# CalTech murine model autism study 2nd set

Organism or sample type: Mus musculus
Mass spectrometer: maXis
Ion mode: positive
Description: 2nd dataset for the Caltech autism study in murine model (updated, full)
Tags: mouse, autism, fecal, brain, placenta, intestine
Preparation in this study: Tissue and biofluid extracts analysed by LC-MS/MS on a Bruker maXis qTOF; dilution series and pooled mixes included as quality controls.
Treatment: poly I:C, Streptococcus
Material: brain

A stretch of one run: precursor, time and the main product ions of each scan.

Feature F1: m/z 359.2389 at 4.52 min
130.050/8 163.073/8 193.994/6 198.229/8 256.163/5 256.210/37 257.220/11 258.225/7 320.959/5 341.222/5 342.211/7 343.221/6 345.084/5 359.238/100

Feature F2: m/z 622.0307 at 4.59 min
125.987/3 173.950/3 223.982/3 246.919/6 265.256/4 289.951/3 371.972/4 430.970/3 455.997/4 540.014/11 548.017/3 582.228/3 618.332/5 622.029/100

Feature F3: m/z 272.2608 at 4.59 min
158.997/9 161.135/10 183.094/9 184.080/9 197.126/11 206.029/15 207.214/9 216.176/10 216.973/11 222.142/9 244.269/17 254.249/12 256.206/15 272.264/100

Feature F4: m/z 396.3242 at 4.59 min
85.029/34 90.055/17 114.071/7 122.105/4 132.078/100 190.849/4 195.955/4 255.963/6 309.138/5 322.990/5 354.788/4 366.005/5 378.303/6 396.324/98

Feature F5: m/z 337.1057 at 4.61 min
139.076/8 177.009/6 194.087/9 201.762/9 218.008/8 219.011/9 221.021/12 237.115/8 244.205/7 274.014/9 293.033/7 294.249/6 329.786/16 337.102/100

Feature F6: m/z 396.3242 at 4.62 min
85.029/4 90.056/5 109.098/3 132.078/48 133.080/5 177.108/3 252.909/3 254.164/3 265.964/4 322.872/4 325.168/4 360.200/3 386.160/3 396.324/100

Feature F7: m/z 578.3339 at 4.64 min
107.086/3 113.011/5 136.063/100 137.047/17 137.072/10 138.046/3 146.112/4 353.004/3 383.199/3 443.267/3 443.288/3 493.106/5 575.330/5 578.336/100

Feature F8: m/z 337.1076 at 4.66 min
135.116/13 152.058/13 156.085/10 211.919/11 237.043/9 276.207/10 284.886/12 294.184/10 294.241/23 297.175/12 302.341/9 302.941/10 308.786/9 337.103/100

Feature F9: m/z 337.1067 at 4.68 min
154.947/10 158.990/9 170.967/8 247.017/19 274.989/14 279.077/10 294.194/9 294.236/32 315.153/11 319.148/9 335.127/13 335.175/10 335.227/17 337.106/100

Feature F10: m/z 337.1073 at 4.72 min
126.051/10 134.993/9 186.104/7 195.994/10 216.177/6 243.020/7 246.903/8 275.089/6 294.176/7 294.242/9 302.671/7 304.064/9 315.210/10 337.104/100

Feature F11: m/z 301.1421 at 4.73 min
86.097/8 110.104/7 123.121/8 213.130/9 232.101/8 246.107/9 246.947/7 254.023/10 254.247/9 254.981/6 256.006/9 258.247/6 281.319/12 301.145/100

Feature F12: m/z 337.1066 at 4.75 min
113.031/8 125.057/6 135.001/7 156.081/13 200.989/7 232.027/9 240.045/8 247.236/7 283.979/7 294.247/8 304.317/9 315.005/7 326.004/7 337.104/100

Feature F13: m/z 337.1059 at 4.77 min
89.058/10 160.995/10 163.077/13 172.900/10 178.098/10 184.984/10 191.062/10 234.192/13 279.242/10 286.073/16 294.249/13 295.901/14 311.008/13 337.108/100

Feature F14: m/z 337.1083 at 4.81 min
149.011/8 151.098/7 153.049/7 176.032/8 188.969/6 218.962/5 268.948/6 277.971/5 279.996/8 300.032/6 300.077/7 319.248/6 321.152/7 337.103/100

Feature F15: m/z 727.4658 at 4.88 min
184.076/16 185.085/3 186.082/2 199.111/2 287.156/2 341.305/2 421.035/2 477.228/3 639.289/6 641.352/6 676.879/3 723.501/3 724.512/7 727.461/100

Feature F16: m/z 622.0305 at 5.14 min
164.120/3 247.927/3 267.946/3 269.940/3 314.945/4 331.951/7 348.091/4 349.962/3 393.980/3 540.012/10 558.033/4 567.861/3 620.364/3 622.032/100

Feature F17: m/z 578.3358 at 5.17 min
135.003/4 136.021/4 136.063/100 157.108/4 236.970/7 293.264/6 299.676/4 326.178/5 357.208/6 444.282/6 505.247/4 532.764/5 575.386/4 578.336/86

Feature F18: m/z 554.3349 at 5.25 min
104.105/9 136.064/100 137.056/10 184.075/47 185.076/22 186.084/12 533.380/12 551.299/11 551.360/77 551.379/76 552.311/9 552.363/23 552.394/21 554.333/42

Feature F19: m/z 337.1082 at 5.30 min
86.061/11 123.054/13 141.142/11 178.036/16 201.029/17 220.012/20 235.040/19 274.987/15 285.223/12 302.354/17 307.984/13 309.038/16 316.117/16 337.107/100

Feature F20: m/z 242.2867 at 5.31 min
99.039/7 147.083/8 183.003/7 184.071/7 186.189/5 197.076/5 200.200/15 218.011/5 242.285/100

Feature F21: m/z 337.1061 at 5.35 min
129.072/11 162.963/10 178.046/10 225.031/13 227.066/14 261.027/9 261.962/19 264.910/11 293.269/12 297.033/9 303.678/14 333.877/10 335.195/10 337.110/100

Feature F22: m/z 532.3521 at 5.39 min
95.087/4 136.063/100 137.048/6 137.065/7 140.068/5 251.234/4 371.084/5 390.233/6 436.770/4 455.259/7 489.259/5 489.472/5 513.091/4 532.352/28

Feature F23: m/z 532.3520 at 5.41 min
110.093/4 119.039/4 136.021/4 136.063/100 137.047/44 139.991/4 230.015/4 241.011/4 300.958/4 397.287/11 398.291/5 459.662/4 460.965/4 532.352/67

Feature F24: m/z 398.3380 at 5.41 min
86.097/9 97.027/9 116.039/11 132.077/59 134.047/22 185.025/14 228.998/11 265.981/14 267.270/11 284.262/10 284.299/10 288.987/9 395.259/10 398.341/100

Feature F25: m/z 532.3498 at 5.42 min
109.103/5 122.103/5 136.063/100 137.048/51 140.068/5 145.994/5 206.949/5 282.019/5 306.133/6 364.288/5 367.651/5 397.294/15 510.510/5 532.349/66

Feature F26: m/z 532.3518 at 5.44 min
133.106/10 136.064/100 137.048/98 245.074/11 266.262/11 274.959/10 276.999/11 298.313/10 397.303/11 399.147/10 489.459/12 489.912/17 493.713/10 532.360/80

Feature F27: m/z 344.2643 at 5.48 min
113.098/15 135.056/11 143.979/14 148.028/11 219.223/13 240.263/34 265.932/14 266.979/11 283.262/12 284.271/15 298.255/24 302.149/14 342.338/39 344.260/100

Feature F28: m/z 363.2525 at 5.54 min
130.932/7 131.001/7 135.001/10 142.090/7 178.941/10 184.070/15 208.021/7 262.253/11 265.273/10 298.022/8 311.231/10 311.985/7 361.258/7 363.254/100

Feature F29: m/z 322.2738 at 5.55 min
123.122/78 125.002/56 173.011/75 173.965/83 222.083/75 230.943/58 232.873/92 239.040/78 241.986/61 261.994/75 275.050/58 296.947/92 306.082/72 320.254/100

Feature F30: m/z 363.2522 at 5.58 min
134.020/85 146.997/58 147.111/100 149.019/61 184.081/64 238.915/61 238.962/76 273.026/76 277.142/67 284.298/58 331.659/67 336.179/88 343.269/88 343.982/82

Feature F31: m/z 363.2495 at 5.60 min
93.074/7 99.887/9 125.005/7 147.035/7 237.031/7 259.008/7 262.267/13 263.212/9 322.883/7 356.306/8 359.106/10 361.171/17 361.257/9 363.250/100

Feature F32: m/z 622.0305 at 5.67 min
243.945/4 264.269/5 274.925/4 289.945/7 351.965/5 373.969/4 393.982/4 478.340/5 522.941/8 539.997/6 586.292/4 619.373/7 619.441/13 622.028/100

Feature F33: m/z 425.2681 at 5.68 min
85.028/3 132.078/3 136.038/1 167.027/1 313.216/1 367.195/7 368.200/3 369.300/2 386.208/2 395.380/1 422.763/6 423.267/2 423.765/2 425.268/100

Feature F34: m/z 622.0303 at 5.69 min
184.074/5 245.938/4 248.923/3 286.318/3 329.969/3 367.193/9 422.766/4 433.132/3 477.991/7 558.011/3 619.444/47 620.371/4 620.448/12 622.030/100

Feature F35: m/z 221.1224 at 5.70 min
82.979/6 93.070/19 95.088/13 109.027/7 117.061/7 129.038/8 131.015/9 132.015/9 149.015/28 163.057/8 167.029/16 193.021/7 194.959/7 221.120/100

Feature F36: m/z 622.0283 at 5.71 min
162.087/4 243.942/6 245.939/5 246.922/5 247.936/4 264.275/5 287.954/6 292.934/4 393.972/6 540.000/11 619.367/9 619.442/69 620.444/18 622.027/100

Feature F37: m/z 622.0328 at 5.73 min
184.078/4 279.811/3 331.956/3 349.187/3 393.973/4 455.993/4 478.006/3 523.969/4 580.191/3 582.556/3 619.363/4 619.442/62 620.440/18 622.026/100

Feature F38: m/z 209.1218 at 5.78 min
95.050/6 125.035/8 131.003/18 133.106/7 143.988/14 149.013/15 166.109/6 167.025/24 181.116/14 182.122/10 185.031/6 188.032/10 188.106/11 209.121/100

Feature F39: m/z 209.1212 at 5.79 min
117.071/10 119.074/9 121.105/15 131.002/19 149.011/20 157.105/15 163.092/9 167.012/11 181.109/31 182.118/9 185.137/17 190.112/10 206.154/14 209.120/100

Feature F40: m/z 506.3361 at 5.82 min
92.014/4 136.063/100 137.064/5 204.958/5 317.096/4 343.204/4 371.082/3 371.279/11 406.833/4 408.396/6 417.223/4 503.279/7 504.406/6 506.334/49

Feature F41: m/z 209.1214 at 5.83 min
84.960/17 91.055/6 125.987/6 131.004/27 135.123/11 143.999/9 149.017/18 167.021/14 170.015/6 181.111/14 201.123/7 204.842/8 205.965/7 209.123/100

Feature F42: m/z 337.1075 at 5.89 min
95.090/15 112.036/17 112.069/11 123.047/11 146.117/17 158.987/13 187.019/16 215.997/10 218.935/13 230.929/19 235.021/12 317.114/10 335.209/10 337.103/100

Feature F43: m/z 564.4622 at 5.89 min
119.085/3 131.001/3 219.166/3 270.279/26 271.287/10 288.301/5 321.200/11 416.760/3 427.245/4 471.814/4 515.148/4 546.458/9 561.336/5 564.464/100

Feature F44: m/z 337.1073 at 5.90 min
83.089/13 102.092/11 185.991/17 196.035/16 210.041/11 244.012/14 263.025/13 281.891/12 283.031/13 291.163/14 293.972/13 335.102/12 335.273/14 337.106/100

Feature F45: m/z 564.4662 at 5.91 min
119.087/16 136.061/5 220.998/3 223.947/3 237.019/3 270.283/38 271.287/8 321.215/9 322.228/3 373.971/4 420.213/3 547.276/8 561.373/5 564.464/100

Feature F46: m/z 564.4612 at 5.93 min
128.040/4 184.070/5 270.281/42 271.283/16 309.137/5 321.210/6 322.205/4 353.111/5 422.862/4 498.496/6 501.021/4 520.535/4 561.358/4 564.464/100

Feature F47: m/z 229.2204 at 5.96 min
75.038/8 90.948/9 113.987/6 126.955/6 137.988/10 138.974/6 149.137/8 168.022/7 190.962/8 203.021/7 204.966/6 206.005/6 209.117/15 229.220/100

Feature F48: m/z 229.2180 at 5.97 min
85.103/8 111.082/6 115.967/6 117.090/6 136.123/6 139.111/6 145.957/7 154.944/6 165.162/7 175.976/8 208.027/6 212.086/9 218.029/7 229.218/100

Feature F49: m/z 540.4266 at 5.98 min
140.075/4 151.081/3 169.093/7 241.105/4 270.280/41 271.288/14 288.293/4 297.175/4 367.194/5 462.100/4 485.239/3 496.391/4 498.492/6 540.426/100

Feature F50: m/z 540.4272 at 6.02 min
154.105/3 155.110/4 169.089/20 197.083/4 198.091/3 270.281/49 298.171/3 304.866/3 422.754/3 494.761/4 498.497/5 503.211/3 519.001/5 540.429/100

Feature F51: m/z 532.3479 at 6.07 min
81.069/4 136.017/3 136.063/100 137.050/4 137.066/6 265.258/3 267.268/5 331.215/3 381.301/3 397.303/19 399.310/5 425.484/4 485.780/4 532.348/63

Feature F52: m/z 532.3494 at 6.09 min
125.135/3 136.064/100 137.064/14 361.213/4 367.332/4 397.295/11 399.315/7 404.230/3 467.767/4 473.057/5 478.324/3 482.254/4 508.245/3 532.349/55

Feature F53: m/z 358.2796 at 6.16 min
128.960/8 162.936/9 198.152/8 254.285/18 258.161/11 260.036/8 278.055/8 312.260/7 320.239/9 338.348/8 341.246/9 348.012/7 356.285/19 358.281/100

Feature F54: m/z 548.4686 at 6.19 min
162.101/2 184.076/5 186.134/3 203.143/7 207.959/2 219.175/34 220.182/4 224.974/2 259.169/2 270.282/26 288.291/5 289.292/4 407.437/2 548.468/100

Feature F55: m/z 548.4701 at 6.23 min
104.109/2 184.076/5 219.133/2 219.175/16 220.182/1 258.111/1 259.167/2 270.282/31 271.284/6 288.303/2 295.045/1 307.072/2 527.993/2 548.470/100

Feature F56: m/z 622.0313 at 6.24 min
125.991/5 184.074/5 212.918/3 246.923/4 290.932/11 342.903/3 351.965/5 393.972/6 413.980/5 415.973/4 476.003/5 540.001/10 619.369/4 622.029/100

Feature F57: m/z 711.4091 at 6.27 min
245.076/7 279.238/8 292.102/14 293.129/7 499.216/7 529.840/7 547.368/8 549.548/7 618.179/11 639.329/7 667.419/11 693.369/8 709.381/12 711.407/100

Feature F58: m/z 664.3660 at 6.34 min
161.012/12 177.035/50 185.044/11 231.028/19 283.248/11 417.274/12 432.306/16 460.994/12 535.331/49 536.322/14 579.370/12 589.334/29 589.376/14 664.370/100

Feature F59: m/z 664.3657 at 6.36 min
84.044/6 140.000/6 143.072/6 167.041/7 177.034/18 336.259/10 343.198/6 385.292/8 386.961/6 433.309/7 523.848/7 535.332/22 644.208/10 664.367/100

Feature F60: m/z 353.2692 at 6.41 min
90.057/24 95.014/12 147.116/14 184.073/13 192.110/12 265.252/13 278.972/12 331.308/30 335.312/12 336.878/11 344.204/17 351.180/15 351.234/72 353.265/100

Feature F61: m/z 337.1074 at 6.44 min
91.060/5 185.035/13 212.081/5 212.127/10 215.069/10 255.905/6 258.965/4 335.101/6 335.131/8 335.203/5 337.106/100

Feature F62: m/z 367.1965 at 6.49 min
87.046/6 107.086/6 143.061/6 197.047/7 217.058/6 240.070/7 262.254/8 311.257/10 311.302/19 324.694/7 329.143/7 346.039/9 360.887/7 367.192/100

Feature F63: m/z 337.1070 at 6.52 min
93.055/9 190.971/6 202.877/6 203.118/8 205.995/7 214.875/7 222.067/6 246.980/12 265.995/6 277.222/8 288.886/7 308.938/7 335.215/11 337.108/100

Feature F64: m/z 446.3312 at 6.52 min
85.105/8 97.092/7 105.000/11 130.032/8 130.997/7 158.033/10 169.196/13 177.039/8 214.076/8 357.282/14 381.108/7 404.253/8 413.018/9 446.327/100

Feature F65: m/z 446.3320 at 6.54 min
86.993/10 95.086/7 105.001/11 113.130/7 130.031/10 232.136/9 342.288/12 344.047/8 361.209/10 403.755/10 427.275/8 427.297/12 444.279/8 446.331/100

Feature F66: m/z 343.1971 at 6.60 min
123.118/3 132.017/3 137.136/3 193.973/3 217.165/3 252.072/3 265.255/4 284.269/3 287.236/3 289.769/3 305.247/5 306.249/3 341.270/5 343.198/100

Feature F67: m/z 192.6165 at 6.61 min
79.055/18 93.068/21 109.104/17 134.055/25 143.058/20 150.067/27 157.073/24 164.082/32 168.129/15 181.080/17 181.107/100 183.037/18 189.046/15 190.111/46

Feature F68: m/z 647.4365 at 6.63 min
153.130/3 211.174/2 327.225/2 343.196/100 344.201/29 345.205/5 347.187/3 361.125/3 361.206/67 362.211/19 363.217/5 365.195/3 644.002/4 647.438/4

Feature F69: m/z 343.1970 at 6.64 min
93.071/4 109.104/4 141.025/4 159.036/5 178.172/4 188.137/5 189.126/4 211.065/8 229.075/5 249.129/6 269.230/8 287.233/6 305.240/6 343.196/100

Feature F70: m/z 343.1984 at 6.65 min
90.055/6 95.088/5 131.084/4 151.076/5 179.084/6 211.068/5 221.052/5 245.231/4 275.780/4 311.229/4 324.987/4 333.185/4 341.246/5 343.195/100

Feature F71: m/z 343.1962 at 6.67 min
81.069/9 105.036/8 109.034/8 166.029/8 204.756/9 209.050/9 211.048/8 212.209/9 233.845/8 265.127/9 278.081/9 305.256/13 341.258/18 343.198/100

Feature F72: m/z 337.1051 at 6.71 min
91.051/16 128.984/14 134.993/9 205.023/13 210.074/11 237.098/11 240.908/10 244.907/11 261.098/15 303.140/14 317.204/12 319.283/9 335.197/9 337.108/100

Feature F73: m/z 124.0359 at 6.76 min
80.050/100

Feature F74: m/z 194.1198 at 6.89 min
134.062/9 135.045/24 150.067/11 167.056/13 176.114/13 178.030/11 194.122/100

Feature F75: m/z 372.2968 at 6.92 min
87.025/7 135.118/10 256.869/8 268.305/8 282.833/7 284.021/11 284.993/8 303.188/7 311.293/15 312.811/7 326.316/13 350.822/8 370.319/12 372.294/100

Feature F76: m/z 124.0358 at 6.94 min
80.050/100 106.028/100 107.031/95

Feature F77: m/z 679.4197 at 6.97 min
184.074/10 219.184/2 257.000/2 465.251/2 473.257/2 485.860/2 569.646/2 587.267/1 617.938/2 625.940/1 675.877/2 676.401/2 677.403/4 679.420/100

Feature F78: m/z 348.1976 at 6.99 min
129.070/4 133.101/11 142.993/3 203.151/10 207.096/3 219.178/56 220.180/10 225.083/3 245.123/4 317.151/9 318.150/4 335.156/28 339.809/3 348.198/100

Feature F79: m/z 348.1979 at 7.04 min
136.061/7 149.010/5 193.039/7 219.176/55 220.184/12 273.152/6 292.016/5 292.271/5 307.261/6 314.696/5 317.097/5 335.158/41 345.269/5 348.196/100

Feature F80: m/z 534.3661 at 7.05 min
119.035/5 119.087/4 136.064/100 137.064/6 209.135/3 274.090/5 291.738/3 396.198/3 399.316/10 400.327/6 410.762/3 483.682/3 489.253/4 534.367/83

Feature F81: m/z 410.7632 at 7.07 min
124.997/10 163.019/17 198.971/11 204.093/9 209.081/13 331.222/13 343.199/58 344.195/32 345.205/11 361.208/65 362.208/14 368.200/11 408.763/17 410.765/100

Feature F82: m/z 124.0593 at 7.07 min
78.034/24 80.049/64 84.963/28 102.973/29 106.026/26 115.966/35 124.060/100

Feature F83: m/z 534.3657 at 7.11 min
136.063/100 137.065/10 247.010/8 281.095/8 331.225/11 344.971/9 348.208/9 374.291/10 399.297/9 412.181/9 441.136/8 466.460/8 531.376/12 534.361/57

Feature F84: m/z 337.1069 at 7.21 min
85.101/58 114.090/70 210.920/100 225.068/79 244.968/97 267.128/79 289.143/61 295.123/79 335.252/45

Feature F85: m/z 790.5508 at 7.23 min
164.009/7 184.041/5 184.076/100 292.304/5 341.304/6 603.546/9 605.550/43 606.559/23 627.542/7 649.523/16 651.532/9 747.487/9 788.621/47 790.547/25

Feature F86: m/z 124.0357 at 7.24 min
96.036/100

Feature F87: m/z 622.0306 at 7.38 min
184.073/10 185.951/4 237.039/3 237.152/4 250.918/5 265.956/5 268.931/5 289.952/5 291.938/6 329.963/5 539.992/10 558.020/5 620.345/4 622.032/100

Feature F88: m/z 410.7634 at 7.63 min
109.098/13 184.076/22 195.035/11 195.088/14 263.097/14 263.933/12 331.216/12 339.222/48 340.228/12 343.195/100 344.202/13 361.206/46 362.218/14 410.765/39

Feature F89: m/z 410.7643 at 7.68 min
84.946/12 85.099/12 125.002/20 180.947/11 233.078/11 238.035/11 313.192/11 331.218/11 343.195/100 344.208/18 361.207/75 362.216/11 368.158/11 410.766/57

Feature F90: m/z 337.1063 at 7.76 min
152.963/7 162.909/9 207.014/8 241.079/8 251.917/6 268.100/8 283.899/6 294.124/8 312.016/6 319.284/8 335.220/10 335.323/11 337.104/100

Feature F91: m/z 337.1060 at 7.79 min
89.064/8 126.024/8 131.003/6 179.003/9 179.066/6 184.178/7 194.871/12 225.059/7 244.034/6 276.132/6 294.321/7 308.812/4 332.920/7 337.108/100
